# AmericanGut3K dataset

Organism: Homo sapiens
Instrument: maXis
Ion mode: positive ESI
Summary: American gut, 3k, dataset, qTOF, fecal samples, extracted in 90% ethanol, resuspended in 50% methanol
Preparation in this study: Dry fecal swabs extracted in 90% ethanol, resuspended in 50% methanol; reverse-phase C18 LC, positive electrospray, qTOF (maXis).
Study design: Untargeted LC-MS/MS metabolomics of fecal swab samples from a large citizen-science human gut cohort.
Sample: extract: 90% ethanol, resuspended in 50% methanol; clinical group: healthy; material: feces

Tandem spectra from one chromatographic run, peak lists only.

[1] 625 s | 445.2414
445.2425:100 443.2944:17 443.3280:15 399.2356:9 372.1714:6 341.1956:6 107.9653:5 429.3097:5 442.2867:5 216.9334:4 375.1998:4 140.0455:4 399.1700:4 439.9105:4 417.2377:4 400.2363:4 421.2498:3 378.9894:3

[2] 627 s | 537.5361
282.2796:100 537.5395:61 299.3100:31 283.2846:25 281.2934:23 284.2888:7 300.3055:6 535.3179:5 256.2494:5 304.9906:5 254.2426:4 123.1177:4 132.9899:4 327.3456:3 239.1554:3 109.0993:3 209.0760:3 467.2874:3 533.1265:3 101.0719:3 379.1679:3 472.2575:3 497.2645:3 121.1006:3 129.0858:2 282.1760:2 443.0321:2 161.1340:2

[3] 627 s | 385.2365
383.2769:100 341.1962:43 324.3305:23 383.4498:23 136.0412:21 283.1531:20 201.0159:19 178.1207:16 351.1212:14 151.1003:12 221.0079:12 383.3354:12 200.9737:11 382.2429:10

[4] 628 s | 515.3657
512.5002:100 325.1584:97 513.4211:86 373.3453:81 513.3843:78 121.0238:72 176.0314:72 469.3204:69 247.1693:67 138.0534:64 512.5533:61 131.0693:58 353.2268:58 513.4812:56 256.2613:50 283.2668:50 476.0277:50 346.1568:47 513.3526:44

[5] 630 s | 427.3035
427.3022:100 300.9991:7 358.9573:6 205.1095:6 423.9857:6 425.1775:5 360.9871:4 424.1114:4

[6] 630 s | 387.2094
385.2583:100 341.1873:28 371.2228:14 385.1073:14 339.2056:11 342.2098:11 338.3334:9 297.1734:9 208.1115:8 122.0720:8 339.3410:6 340.3410:6
